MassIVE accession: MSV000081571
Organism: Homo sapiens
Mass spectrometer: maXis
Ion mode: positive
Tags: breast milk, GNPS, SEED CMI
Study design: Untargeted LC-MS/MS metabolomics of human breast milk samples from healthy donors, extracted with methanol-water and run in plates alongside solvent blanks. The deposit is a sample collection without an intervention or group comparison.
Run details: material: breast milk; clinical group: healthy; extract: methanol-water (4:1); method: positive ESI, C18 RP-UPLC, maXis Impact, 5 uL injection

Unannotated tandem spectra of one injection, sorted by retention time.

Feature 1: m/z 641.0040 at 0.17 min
266.8925,"18"
315.9543,"15"
326.8625,"13"
331.9344,"12"
352.9346,"13"
436.8861,"17"
439.0041,"21"
454.4498,"17"
476.9339,"12"
507.1185,"14"
514.7528,"12"
518.0181,"17"
520.0330,"12"
533.8306,"15"
555.1369,"20"
582.0388,"18"
602.0325,"100"
603.0457,"13"
622.0269,"16"

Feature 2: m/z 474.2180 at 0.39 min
86.0991,"32"
87.1049,"4"
91.0401,"8"
115.0408,"7"
122.0966,"3"
127.0381,"9"
132.0735,"10"
132.1013,"100"
133.1071,"4"
134.0439,"8"
145.0509,"18"
163.0614,"8"
163.9829,"3"
166.0887,"3"
196.1348,"3"
217.1233,"3"
231.1772,"3"
245.1135,"3"
258.0685,"3"
261.0296,"4"
317.0767,"3"
362.0990,"3"

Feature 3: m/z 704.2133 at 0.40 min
145.0495,"4"
163.0600,"11"
272.0655,"3"
281.0687,"2"
325.1124,"4"
353.0913,"5"
362.0965,"27"
363.0984,"3"
365.1048,"100"
366.1086,"7"

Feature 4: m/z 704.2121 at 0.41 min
145.0493,"4"
163.0600,"12"
272.0653,"3"
325.1125,"5"
353.0905,"5"
362.0961,"31"
363.1001,"2"
365.1047,"100"
366.1085,"6"

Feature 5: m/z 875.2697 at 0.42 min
281.0728,"2"
353.0900,"4"
362.0960,"100"
363.0983,"9"
364.0929,"3"
533.1520,"11"
533.6552,"5"
534.1522,"3"

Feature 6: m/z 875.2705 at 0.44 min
353.0905,"5"
362.0962,"100"
363.0997,"10"
533.1497,"11"
533.6530,"6"

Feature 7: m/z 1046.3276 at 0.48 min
163.0596,"3"
325.1158,"7"
343.1230,"8"
362.0959,"100"
363.1008,"10"
365.1063,"16"
533.1553,"43"
533.6534,"16"
534.1579,"7"
534.6661,"3"

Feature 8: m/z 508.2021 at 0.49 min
85.0263,"3"
91.0383,"3"
103.0564,"6"
120.0811,"100"
121.0853,"10"
131.0504,"5"
138.0561,"4"
145.0488,"4"
149.0608,"13"
150.0654,"4"
163.0597,"3"
166.0865,"62"
167.0908,"6"
201.0793,"2"
204.0820,"2"
276.9961,"2"
347.0971,"3"
365.1039,"14"

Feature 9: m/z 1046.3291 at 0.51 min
163.0624,"3"
325.1115,"6"
343.1232,"4"
362.0961,"100"
363.1009,"10"
365.1047,"17"
366.1136,"3"
533.1556,"34"
533.6553,"14"
534.1598,"6"
534.6624,"3"

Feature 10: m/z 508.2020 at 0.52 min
85.0293,"2"
120.0815,"100"
121.0858,"8"
131.0513,"6"
138.0561,"5"
145.0500,"7"
149.0636,"3"
163.0614,"11"
166.0866,"58"
167.0876,"3"
365.1046,"16"
366.1143,"2"

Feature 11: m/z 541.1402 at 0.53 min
91.0480,"12"
127.0394,"16"
145.0472,"14"
174.9725,"20"
198.9703,"18"
216.9794,"11"
234.9822,"12"
258.9849,"10"
275.0058,"18"
276.9993,"100"
278.0034,"15"
279.0061,"14"
280.0543,"15"
295.0143,"26"
297.0122,"13"
319.0059,"18"
337.0220,"43"
349.0162,"11"
351.0743,"11"
352.0786,"11"
379.0301,"45"
397.0447,"54"

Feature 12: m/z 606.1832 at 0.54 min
159.0028,"4"
191.0419,"9"
192.0440,"6"
195.0169,"4"
200.0441,"8"
263.0539,"7"
264.0672,"41"
265.0615,"7"
272.0665,"21"
279.0378,"8"
281.0739,"18"
302.0674,"5"
303.0331,"7"
353.0894,"12"
362.0963,"100"
363.0562,"5"
363.0992,"9"
365.1092,"10"
381.0657,"5"
435.1263,"6"
437.1193,"5"
483.0961,"5"

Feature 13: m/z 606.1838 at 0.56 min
145.0532,"4"
158.9960,"6"
191.0429,"4"
200.0396,"8"
204.1026,"6"
255.0577,"5"
263.0598,"8"
264.0676,"23"
272.0619,"6"
273.0783,"6"
279.0447,"5"
281.0670,"16"
282.0755,"6"
325.0278,"5"
331.0578,"4"
344.0900,"7"
353.0891,"24"
362.0961,"100"
363.0945,"11"
365.1061,"12"
407.1906,"5"
435.1254,"18"

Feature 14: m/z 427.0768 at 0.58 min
142.0728,"6"
146.9928,"5"
152.0186,"5"
161.0206,"7"
162.0329,"6"
167.0282,"7"
177.0074,"11"
183.0071,"5"
185.0175,"5"
186.0759,"6"
189.0098,"22"
195.0142,"13"
203.0268,"6"
219.0171,"16"
227.9825,"6"
237.0299,"7"
261.0269,"55"
262.0334,"8"
279.0409,"100"
280.0396,"13"
297.0562,"9"
321.0483,"5"

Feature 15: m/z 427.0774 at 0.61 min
98.9836,"7"
134.9904,"7"
147.0089,"7"
168.0484,"7"
170.9948,"13"
177.0065,"19"
182.0316,"9"
185.0118,"19"
189.0015,"7"
191.0371,"7"
195.0142,"10"
201.0036,"13"
203.0238,"15"
207.0159,"15"
211.1517,"6"
219.0151,"23"
237.0329,"16"
261.0273,"86"
279.0402,"100"
280.0382,"7"
297.0469,"8"
321.0524,"7"

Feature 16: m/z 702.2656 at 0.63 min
127.0372,"4"
145.0487,"12"
163.0606,"31"
164.0654,"3"
191.0433,"2"
200.0458,"3"
263.0577,"2"
272.0626,"7"
281.0712,"5"
325.1127,"11"
343.1219,"5"
344.0843,"3"
353.0892,"17"
362.0963,"100"
363.1020,"6"
365.1047,"13"

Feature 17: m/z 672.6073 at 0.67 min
191.0385,"14"
200.0434,"8"
204.0853,"5"
219.0240,"3"
242.0510,"4"
263.0653,"14"
272.0646,"32"
273.0202,"5"
281.0708,"23"
282.0754,"4"
321.0511,"20"
332.0789,"5"
344.0853,"5"
345.0937,"7"
346.0385,"3"
348.0059,"3"
353.0927,"18"
355.9955,"4"
362.0962,"100"
365.1007,"3"
405.0684,"3"
622.0295,"8"

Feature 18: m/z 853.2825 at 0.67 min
138.0545,"9"
140.0689,"3"
163.0600,"6"
168.0690,"3"
187.0834,"3"
204.0862,"22"
360.3094,"3"
362.1029,"5"
365.1138,"7"
366.1353,"3"
414.0162,"3"
470.0506,"5"
483.1024,"4"
509.1587,"3"
511.1639,"100"
512.1713,"21"
513.1636,"3"
554.6059,"3"
585.0087,"3"
590.9235,"3"
603.1426,"3"
622.0206,"3"

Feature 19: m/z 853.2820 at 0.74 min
126.0752,"3"
129.0561,"3"
138.0464,"4"
204.0917,"7"
310.0178,"5"
331.0625,"4"
365.0981,"11"
366.1454,"8"
370.0769,"6"
377.0126,"4"
415.9737,"4"
466.0421,"4"
479.0524,"4"
491.9705,"4"
500.0601,"3"
511.1624,"100"
511.2546,"3"
512.1633,"18"
513.1609,"6"
541.1068,"3"
675.0648,"3"
691.1842,"4"

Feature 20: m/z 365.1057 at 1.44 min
143.0896,"5"
190.9581,"7"
234.9436,"6"
274.9043,"4"
277.0014,"6"
284.8550,"5"
294.9397,"5"
305.0810,"11"
347.0952,"11"
365.1041,"100"

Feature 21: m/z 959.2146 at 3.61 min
143.1178,"4"
183.1509,"13"
184.1528,"9"
189.1196,"6"
211.1437,"19"
212.1527,"3"
285.1818,"3"
286.1764,"100"
287.1778,"16"
385.2456,"8"
386.2425,"3"
788.1124,"5"
810.4321,"3"
825.6334,"3"
826.1182,"3"
831.3804,"3"
851.9536,"3"
858.4013,"5"
858.9021,"5"
859.1503,"3"
859.3943,"3"
888.1777,"4"

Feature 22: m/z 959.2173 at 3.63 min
143.1172,"4"
171.1139,"4"
183.1498,"24"
185.1599,"3"
189.1231,"8"
197.1268,"4"
211.1441,"31"
212.1473,"4"
215.1412,"2"
286.1761,"100"
287.1808,"21"
288.1856,"3"
365.1153,"2"
385.2462,"8"
715.9856,"2"
858.4023,"5"
858.6499,"3"
858.9006,"6"
859.1464,"3"
859.4140,"3"
863.6617,"2"
888.6767,"4"

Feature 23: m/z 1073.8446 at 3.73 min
101.0744,"4"
147.0745,"4"
183.1496,"9"
211.1432,"23"
244.0962,"9"
245.0853,"7"
286.1749,"100"
286.2622,"4"
287.1783,"20"
288.1883,"5"
385.2455,"18"
427.2025,"4"
487.0710,"4"
824.4145,"5"
845.7189,"6"
846.4027,"7"
902.4172,"5"
939.7603,"7"
940.4449,"7"
940.7574,"4"
946.4471,"11"
979.1412,"7"

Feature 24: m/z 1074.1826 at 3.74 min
87.1011,"4"
183.1483,"7"
184.1531,"4"
189.1215,"9"
204.0882,"7"
211.1430,"29"
286.1746,"100"
287.1808,"21"
365.1218,"5"
385.2393,"4"
386.2491,"6"
644.0283,"6"
792.3262,"5"
812.6859,"6"
896.3896,"5"
902.4072,"5"
939.7556,"6"
940.0833,"6"
978.7928,"7"
979.1224,"10"
979.4372,"6"
1011.8301,"4"

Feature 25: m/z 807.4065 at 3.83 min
159.1128,"29"
161.1187,"9"
183.1508,"31"
189.1197,"17"
211.1454,"33"
286.1740,"100"
287.1805,"17"
288.1859,"9"
321.0605,"7"
322.9720,"7"
351.1283,"6"
373.0333,"7"
381.2464,"7"
416.1431,"11"
417.1583,"6"
440.1643,"6"
495.6964,"10"
501.5602,"6"
516.5544,"8"
584.4342,"8"
744.7749,"6"
774.8386,"7"

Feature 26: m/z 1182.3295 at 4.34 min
185.1275,"54"
197.1265,"26"
253.1886,"23"
282.1790,"23"
298.1754,"25"
298.2118,"100"
383.3057,"19"
408.2288,"19"
411.2975,"27"
415.2527,"25"
448.2276,"25"
464.2216,"20"
572.8356,"29"
666.3529,"24"
784.9387,"39"
785.4500,"37"
862.4800,"42"
863.4713,"28"
988.5572,"25"
1143.6552,"60"
1144.6428,"42"
1182.3384,"23"

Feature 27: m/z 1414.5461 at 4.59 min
183.1496,"52"
185.1630,"31"
211.1460,"26"
213.1569,"39"
226.1153,"28"
310.2116,"100"
354.1779,"19"
423.2931,"36"
424.2936,"20"
453.2459,"36"
552.3129,"24"
553.3062,"13"
762.4540,"17"
862.4758,"26"
893.5105,"15"
1143.6422,"23"
1144.6489,"14"
1361.2656,"26"
1361.5328,"29"
1361.7716,"33"
1362.0609,"14"
1414.5536,"77"

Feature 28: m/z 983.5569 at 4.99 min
115.0899,"12"
169.1378,"16"
183.1472,"34"
197.1292,"20"
198.1218,"15"
204.0872,"16"
211.1444,"46"
226.1183,"100"
226.1537,"13"
227.1166,"15"
268.1624,"12"
323.1725,"25"
327.1698,"15"
339.2014,"24"
354.1811,"16"
436.2530,"26"
453.2422,"16"
511.2902,"22"
598.3045,"13"
624.3709,"18"
720.4199,"13"
946.5291,"13"

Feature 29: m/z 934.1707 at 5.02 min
115.0886,"27"
138.0530,"20"
183.1479,"55"
198.1226,"29"
204.0880,"24"
209.0940,"17"
211.1429,"51"
226.1188,"100"
226.1525,"22"
227.1205,"24"
261.1270,"17"
323.1689,"19"
339.2033,"26"
354.1796,"21"
367.2352,"21"
387.1983,"21"
410.2338,"30"
436.2494,"18"
453.2428,"20"
511.2918,"22"
552.3157,"17"
568.8112,"19"

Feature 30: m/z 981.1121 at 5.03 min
138.0537,"20"
183.1489,"57"
198.1234,"22"
211.1433,"36"
226.1181,"100"
226.1546,"17"
227.1229,"21"
245.1268,"14"
308.1981,"15"
323.1819,"16"
324.2281,"16"
354.1736,"28"
410.2454,"18"
436.2633,"17"
453.2489,"16"
470.2429,"19"
598.2905,"27"
624.3591,"16"
677.4229,"15"
697.3714,"18"
862.4837,"16"
890.5093,"17"

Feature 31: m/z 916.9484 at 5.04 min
101.0718,"14"
115.0885,"12"
136.0747,"16"
169.1323,"12"
183.1473,"49"
198.1234,"31"
211.1436,"42"
217.1337,"14"
226.1183,"100"
227.1217,"14"
245.1296,"13"
282.1829,"11"
323.1719,"34"
339.2032,"13"
354.1770,"20"
436.2541,"17"
453.2443,"12"
507.2221,"15"
511.2840,"12"
624.3690,"18"
640.3719,"18"
663.4142,"12"

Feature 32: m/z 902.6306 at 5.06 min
110.0742,"21"
144.0663,"12"
183.1487,"32"
197.1298,"12"
198.1246,"16"
205.1181,"15"
211.1444,"28"
217.1371,"18"
226.1174,"100"
226.1556,"13"
252.1091,"13"
318.1440,"14"
323.1685,"21"
327.1671,"14"
339.2013,"13"
354.1794,"17"
410.2398,"17"
436.2593,"15"
511.2887,"14"
596.3772,"12"
625.3589,"12"
890.0121,"13"

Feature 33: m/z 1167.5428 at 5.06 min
183.1526,"39"
198.1263,"43"
211.1427,"47"
226.1175,"100"
227.1136,"17"
245.1244,"18"
257.1248,"17"
309.1528,"17"
323.1712,"25"
327.1672,"31"
339.2031,"27"
408.2499,"17"
436.2514,"58"
452.2821,"22"
470.2440,"21"
533.3210,"21"
640.3725,"23"
640.8840,"21"
697.3715,"17"
753.4373,"27"
946.5326,"18"
1143.6592,"31"

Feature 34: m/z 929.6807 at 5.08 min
84.0464,"18"
129.1038,"16"
169.1340,"23"
183.1502,"48"
198.1227,"27"
211.1433,"58"
217.1372,"18"
226.1194,"100"
226.1549,"20"
233.1279,"31"
313.1940,"16"
323.1717,"41"
325.1906,"21"
339.2068,"16"
354.1750,"26"
410.2376,"16"
436.2505,"31"
453.2488,"27"
511.2850,"22"
527.3149,"16"
578.2983,"17"
598.2985,"17"

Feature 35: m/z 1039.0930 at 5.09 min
169.1340,"16"
181.1005,"14"
183.1501,"40"
197.1283,"16"
198.1227,"36"
211.1430,"35"
226.1180,"100"
226.1536,"15"
245.1264,"13"
282.1809,"14"
309.1556,"19"
323.1718,"21"
339.2060,"21"
354.1774,"18"
410.2352,"22"
436.2541,"27"
440.2541,"15"
453.2534,"20"
511.2877,"17"
697.3785,"15"
816.6411,"14"
889.5564,"14"

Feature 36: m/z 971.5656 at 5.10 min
183.1502,"60"
198.1244,"22"
211.1466,"36"
212.1420,"23"
217.1342,"28"
226.1170,"100"
226.1560,"25"
227.1012,"29"
227.1223,"26"
243.1367,"20"
323.1707,"38"
339.2069,"25"
340.1665,"21"
354.1735,"26"
436.2537,"22"
448.2257,"23"
453.2422,"22"
473.2429,"22"
566.3274,"21"
578.2905,"20"
624.3873,"23"
845.4135,"21"

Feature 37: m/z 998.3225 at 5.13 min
136.0793,"16"
169.1328,"14"
183.1482,"41"
198.1250,"21"
211.1443,"47"
217.1342,"14"
226.1170,"100"
245.1311,"18"
268.1642,"12"
280.1680,"14"
282.1852,"12"
323.1746,"19"
325.1906,"12"
339.2021,"19"
340.1852,"17"
354.1781,"16"
436.2529,"21"
437.2257,"10"
453.2478,"20"
511.2880,"12"
578.2997,"15"
697.3663,"14"

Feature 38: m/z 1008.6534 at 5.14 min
110.0745,"19"
115.0884,"15"
169.1362,"29"
183.1497,"49"
197.1264,"16"
198.1227,"16"
211.1427,"46"
226.1184,"100"
233.1269,"15"
268.1643,"23"
323.1702,"22"
340.1607,"13"
340.1838,"14"
354.1786,"22"
367.2349,"13"
408.2562,"13"
422.2460,"12"
436.2531,"26"
578.2836,"12"
624.3742,"30"
697.3661,"18"
873.5373,"12"

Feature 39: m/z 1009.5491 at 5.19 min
141.1028,"16"
183.1470,"28"
197.1303,"25"
211.1428,"34"
217.1331,"20"
226.1189,"100"
226.1509,"16"
257.1209,"18"
261.1311,"16"
280.1672,"28"
309.1502,"19"
323.1677,"17"
324.2271,"16"
327.1711,"20"
339.2004,"18"
354.1712,"19"
367.2296,"18"
436.2550,"36"
448.2285,"16"
453.2473,"19"
511.2902,"28"
564.3191,"17"

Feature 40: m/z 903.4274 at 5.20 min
101.0726,"12"
155.1152,"14"
169.1329,"14"
183.1505,"22"
197.1272,"18"
198.1224,"13"
203.1211,"16"
211.1429,"53"
226.1180,"100"
226.1515,"14"
257.1236,"11"
282.1817,"15"
323.1739,"25"
327.1684,"19"
354.1740,"16"
436.2562,"13"
470.2335,"14"
507.2172,"13"
511.2904,"19"
552.3165,"16"
666.3616,"12"
697.3740,"13"

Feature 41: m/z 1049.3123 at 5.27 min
115.0842,"14"
183.1485,"21"
198.1236,"30"
209.0939,"17"
211.1474,"34"
226.1186,"100"
226.1535,"15"
245.1292,"19"
268.1653,"26"
323.1719,"21"
327.1681,"20"
340.1723,"14"
354.1790,"22"
367.2287,"27"
410.2406,"15"
436.2549,"22"
440.2520,"18"
453.2414,"23"
470.2450,"14"
598.3066,"15"
624.3722,"14"
911.4821,"15"

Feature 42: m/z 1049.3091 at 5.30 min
115.0900,"13"
169.0969,"13"
183.1505,"45"
211.1409,"27"
226.1179,"100"
227.1226,"21"
268.1651,"26"
282.1832,"16"
305.1651,"12"
323.1704,"24"
340.1799,"14"
354.1768,"16"
356.1864,"16"
367.2353,"20"
408.2605,"13"
410.2379,"15"
436.2553,"24"
437.2256,"13"
452.3113,"12"
453.2450,"19"
566.3233,"19"
729.4017,"13"

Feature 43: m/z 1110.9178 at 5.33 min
136.0804,"15"
169.0976,"20"
169.1322,"19"
197.1287,"14"
198.1229,"29"
199.1432,"18"
211.1454,"20"
226.1193,"100"
227.1203,"19"
235.1103,"22"
268.1649,"16"
354.1764,"14"
367.2382,"21"
410.2394,"17"
411.2541,"14"
453.2400,"32"
465.2140,"14"
483.2906,"16"
511.2954,"15"
624.3732,"32"
776.4821,"15"
911.4919,"18"

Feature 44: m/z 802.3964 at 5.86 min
220.0359,"12"
221.0387,"3"
250.0464,"3"
268.0573,"3"
337.2727,"100"
337.3744,"2"
338.2783,"13"
339.2746,"2"
556.3121,"5"
557.3010,"2"
587.3235,"2"
622.3331,"2"
630.8419,"2"

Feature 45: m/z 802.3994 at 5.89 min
127.0409,"4"
152.0743,"10"
184.0694,"7"
220.0381,"24"
222.0429,"6"
250.0474,"4"
268.0619,"7"
337.2724,"100"
337.3377,"5"
338.2758,"22"
338.3472,"4"
339.2787,"9"
391.0831,"4"
448.1170,"4"
486.9247,"5"
489.1312,"4"
489.5756,"4"
494.9025,"4"
538.3127,"4"
555.0067,"5"
556.3049,"12"
780.0661,"4"

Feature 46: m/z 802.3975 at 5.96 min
97.0302,"4"
110.0612,"5"
122.0597,"7"
152.0713,"17"
153.0758,"4"
170.0788,"6"
188.0891,"11"
206.1018,"6"
220.0371,"15"
250.0521,"4"
276.0605,"5"
294.0807,"5"
337.2739,"100"
338.2803,"26"
478.2890,"8"
520.3027,"7"
538.2955,"19"
556.3046,"41"
557.3077,"17"
568.3011,"6"
586.3120,"9"
604.3199,"8"

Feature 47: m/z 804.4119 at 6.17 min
96.0824,"3"
113.0966,"2"
170.0786,"3"
184.0760,"3"
220.0325,"10"
250.0471,"3"
265.2498,"4"
268.0607,"3"
337.2738,"3"
339.2885,"100"
340.2906,"23"
341.2945,"5"
466.1460,"4"
511.8819,"2"
514.0529,"2"
524.9977,"3"
558.3054,"4"
559.3182,"3"
559.3602,"3"
606.3406,"3"
747.0028,"2"
804.4116,"3"

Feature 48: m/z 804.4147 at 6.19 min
85.1058,"5"
184.0788,"7"
220.0362,"26"
221.0404,"6"
250.0495,"4"
268.0593,"4"
312.9870,"4"
325.0508,"4"
337.2687,"5"
338.2714,"4"
339.2878,"100"
340.2949,"28"
341.2924,"8"
368.1663,"5"
390.9592,"4"
425.1355,"4"
437.4640,"4"
466.1339,"7"
473.1899,"5"
558.3206,"8"
559.3185,"5"
768.3937,"5"

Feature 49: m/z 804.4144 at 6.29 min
140.0712,"6"
152.0704,"8"
170.0804,"5"
188.0891,"5"
220.0387,"10"
294.0696,"5"
339.2899,"100"
340.2922,"30"
350.1430,"4"
480.3067,"8"
540.3069,"17"
541.3193,"10"
558.3178,"49"
559.3218,"19"
560.3234,"5"
570.3237,"4"
588.3316,"14"
589.3239,"3"
606.3354,"7"
768.3856,"6"
769.4105,"3"
804.4108,"4"

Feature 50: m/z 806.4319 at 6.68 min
122.0588,"8"
152.0717,"16"
170.0812,"7"
188.0938,"7"
220.0383,"6"
294.0699,"6"
324.0874,"7"
341.3035,"100"
342.3068,"22"
437.0957,"5"
464.3193,"5"
482.3172,"10"
542.3217,"20"
543.3212,"7"
558.3184,"7"
560.3373,"73"
561.3329,"33"
590.3401,"18"
591.3531,"8"
608.3578,"6"
626.3583,"5"
788.3957,"5"

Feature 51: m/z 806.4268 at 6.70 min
140.0713,"6"
143.0324,"4"
152.0699,"5"
188.0920,"11"
220.0370,"10"
294.0688,"10"
306.0695,"5"
341.3049,"100"
342.3044,"11"
350.1586,"4"
482.3145,"14"
488.5428,"5"
542.3289,"16"
560.3330,"60"
561.3340,"24"
562.3584,"6"
572.3160,"4"
590.3447,"8"
608.3583,"7"
665.8418,"4"
746.3079,"4"
789.4278,"4"

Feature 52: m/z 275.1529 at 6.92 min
84.9639,"4"
88.0740,"3"
110.9750,"5"
115.0218,"4"
120.9966,"3"
131.0023,"4"
165.9414,"3"
173.1008,"4"
179.1086,"2"
184.8302,"3"
204.0099,"3"
207.0865,"3"
232.1277,"3"
239.1293,"24"
240.1352,"3"
241.1644,"2"
242.0496,"3"
257.1435,"39"
258.1458,"8"
268.8108,"3"
275.1531,"100"

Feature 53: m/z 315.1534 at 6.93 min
105.0338,"5"
123.0801,"4"
149.0609,"23"
151.0197,"6"
175.0004,"4"
207.0271,"5"
239.1391,"12"
251.0729,"5"
257.1431,"40"
258.1434,"6"
269.0814,"7"
271.0976,"7"
275.1530,"100"
276.1552,"18"
277.1904,"5"
279.1453,"4"
291.1220,"8"
293.1640,"40"
293.2265,"5"
294.1656,"5"
309.1303,"6"
311.1784,"7"

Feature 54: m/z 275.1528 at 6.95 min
105.0698,"2"
123.0144,"2"
145.0189,"2"
147.0623,"2"
152.1036,"2"
159.0032,"2"
165.0143,"2"
165.0448,"2"
175.9544,"2"
178.1311,"2"
179.0188,"2"
191.1087,"1"
213.1304,"2"
216.9797,"2"
218.0151,"2"
232.1003,"2"
239.1310,"13"
240.1349,"5"
257.1407,"23"
257.3164,"2"
258.1432,"8"
275.1523,"100"

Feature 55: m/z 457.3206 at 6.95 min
239.1334,"8"
240.1488,"4"
257.1422,"26"
257.1885,"2"
275.1513,"100"
276.1530,"15"
277.1734,"3"
293.1627,"41"
294.1662,"6"
311.1698,"5"

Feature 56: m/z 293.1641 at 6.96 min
110.9769,"4"
119.0836,"2"
121.0254,"2"
146.0734,"3"
151.0226,"5"
173.0571,"3"
174.1001,"4"
178.0479,"3"
208.0976,"2"
229.0024,"4"
232.1103,"3"
239.1286,"16"
240.1395,"5"
241.0542,"2"
248.0841,"2"
257.1407,"22"
257.2768,"2"
258.1410,"7"
266.8898,"3"
275.1523,"100"
276.1584,"16"
293.1634,"43"

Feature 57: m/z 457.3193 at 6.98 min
149.0143,"3"
149.0564,"3"
157.0293,"3"
175.0665,"3"
186.9888,"3"
207.0084,"3"
207.0716,"3"
217.0610,"3"
239.1287,"16"
254.0941,"3"
257.1406,"20"
258.1391,"3"
275.1526,"100"
276.1537,"12"
278.1864,"3"
293.1615,"43"
294.1788,"3"
311.1840,"4"
337.0965,"3"
361.6614,"3"
369.0760,"3"
414.1122,"3"

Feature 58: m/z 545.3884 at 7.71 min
79.0535,"3"
80.9478,"2"
93.0778,"2"
131.9925,"3"
200.9682,"3"
215.0411,"2"
264.2649,"3"
303.1848,"3"
317.1773,"80"
318.1836,"11"
321.0099,"2"
335.1900,"100"
336.1935,"15"
337.2067,"3"
338.2053,"2"

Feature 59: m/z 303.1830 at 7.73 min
80.0531,"4"
95.0825,"6"
100.9902,"3"
105.0679,"4"
110.9788,"5"
130.9807,"3"
147.1195,"3"
177.0096,"3"
182.0546,"3"
183.0900,"4"
183.1200,"4"
187.0437,"3"
233.1000,"5"
267.1661,"29"
285.1723,"36"
303.1848,"100"

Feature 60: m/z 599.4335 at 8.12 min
319.1937,"26"
320.2037,"6"
321.2268,"5"
337.2055,"100"
338.2081,"14"
339.2049,"3"
340.2461,"4"
355.2121,"13"
360.2253,"3"
